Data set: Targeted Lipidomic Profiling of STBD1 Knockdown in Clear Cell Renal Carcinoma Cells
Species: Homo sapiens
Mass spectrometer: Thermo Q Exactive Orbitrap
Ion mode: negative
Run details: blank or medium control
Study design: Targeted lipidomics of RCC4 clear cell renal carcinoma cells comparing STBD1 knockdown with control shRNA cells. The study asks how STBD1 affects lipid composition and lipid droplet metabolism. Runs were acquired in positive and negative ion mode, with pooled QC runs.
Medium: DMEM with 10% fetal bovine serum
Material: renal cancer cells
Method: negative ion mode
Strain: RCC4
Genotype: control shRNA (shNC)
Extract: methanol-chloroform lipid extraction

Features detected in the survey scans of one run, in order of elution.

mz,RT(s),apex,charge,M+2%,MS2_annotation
1632.1400,570,1.6e5,1,60,
1548.1195,570,1.5e5,1,-,
930.5227,570,1.2e5,1,41,
775.5493,571,7.0e5,1,18,PG 36:1; C42H81O10P [M-H]-
1008.5378,571,2.2e5,1,28,
862.5345,571,2.0e5,1,49,
858.5261,571,1.4e5,1,-,
582.5104,573,1.7e7,1,8,C35H68NO5-
572.4816,573,2.9e6,1,28,
536.5048,573,5.1e5,1,-,
599.5009,573,4.2e5,1,-,
650.4981,573,3.8e5,1,-,
681.4273,573,2.9e5,-,-,
1590.1656,573,2.1e5,1,48,
814.5605,573,1.9e5,-,-,PS 38:2; C44H82NO10P [M-H]-
696.4874,573,1.8e5,1,-,
621.5211,573,1.7e5,-,-,
770.5703,573,1.6e5,1,-,
830.5919,575,9.2e6,1,14,PC 36:2; C44H84NO8P [M+HCOO]-
854.5917,575,5.5e5,1,-,PC 38:4; C46H84NO8P [M+HCOO]-
838.6200,575,2.5e5,1,-,
821.5668,575,1.9e5,1,29,
802.5605,575,1.6e5,-,-,C43H82NO10P [M-H]-
898.5793,576,1.2e6,1,18,
888.5495,576,1.5e5,1,36,
748.5285,578,1.7e6,1,-,C43H75NO7P-
889.5850,578,4.0e5,-,-,
816.5168,578,2.4e5,1,-,
774.5442,578,1.9e5,-,-,
814.5972,578,1.5e5,1,-,
966.5663,579,4.1e5,1,16,
820.5633,579,2.3e5,-,-,
690.5080,579,2.2e5,1,-,
1034.5535,579,1.8e5,1,25,
877.5810,581,1.3e5,1,-,PI 37:1; C46H87O13P [M-H]-
617.5827,581,1.2e5,-,-,
772.5948,583,1.2e6,1,12,
762.5672,583,3.5e5,1,35,
840.5809,583,1.8e5,-,-,
724.5289,584,5.7e5,1,15,
608.5265,584,2.6e5,1,-,
598.4977,584,1.4e5,-,-,
920.4859,586,1.5e5,1,-,
716.5237,588,3.9e6,1,11,
784.5114,588,7.1e5,1,13,
852.4985,588,2.6e5,1,17,
777.6134,588,1.6e5,1,16,SM 36:0;O2; C41H85N2O6P [M+HCOO]-
915.5995,588,1.3e5,1,-,PI 40:3; C49H89O13P [M-H]-
1464.8943,589,9.2e5,1,42,
736.5285,589,1.9e5,1,-,
1532.8819,589,1.4e5,1,45,
686.5129,589,1.2e5,1,-,C38H74NO7P [M-H]-
766.5393,591,3.1e6,1,14,
834.5273,591,5.2e5,1,14,
1438.8785,591,3.0e5,1,36,
902.5141,591,2.1e5,1,17,
970.5018,591,1.1e5,1,-,
742.5395,592,1.0e7,1,12,
810.5270,592,1.6e6,1,14,
792.5536,592,6.7e5,1,14,
800.4982,592,2.3e5,1,46,
860.5406,592,1.2e5,1,-,
878.5144,594,6.5e5,1,18,
946.5014,594,3.0e5,1,17,
1014.4884,594,1.3e5,1,21,
868.4851,594,1.3e5,1,49,
1261.8149,596,6.1e5,1,36,
1329.8019,596,1.4e5,-,-,
1235.7991,597,2.6e5,1,31,
584.5263,599,4.7e6,1,7,
574.4974,599,2.9e6,1,28,
601.5165,599,9.5e5,1,8,
698.5034,599,6.1e5,1,15,
652.5135,599,3.4e5,1,-,
762.5665,599,2.9e5,1,-,
618.4470,599,2.4e5,1,103,
1464.8947,600,1.6e5,1,-,
774.5446,604,2.5e6,1,-,C45H78NO7P [M-H]-
842.5322,604,4.9e5,1,-,
856.6074,604,3.1e5,1,17,PC 38:3; C46H86NO8P [M+HCOO]-
910.5196,604,2.3e5,1,-,
766.7078,604,2.2e5,1,43,
776.7364,604,1.8e5,1,17,
890.7137,604,1.7e5,1,20,
978.5062,604,1.3e5,1,-,
793.7266,604,1.2e5,1,-,
788.5818,605,4.6e5,1,-,
724.5291,605,2.2e5,1,-,
818.5926,607,6.4e5,1,14,
886.5800,607,1.4e5,1,34,
774.6097,609,5.5e5,1,12,C43H84NO10-
844.6076,609,3.6e5,1,13,PC 37:2; C45H86NO8P [M+HCOO]-
764.5815,610,1.2e6,1,15,
596.5264,610,3.0e5,1,-,
1466.9090,610,2.2e5,1,39,
586.4976,610,2.0e5,1,32,
865.5817,610,1.5e5,1,16,PI 36:0; C45H87O13P [M-H]-
891.5971,612,5.5e5,1,18,
832.5682,612,2.1e5,1,23,
584.5263,612,2.0e5,1,-,
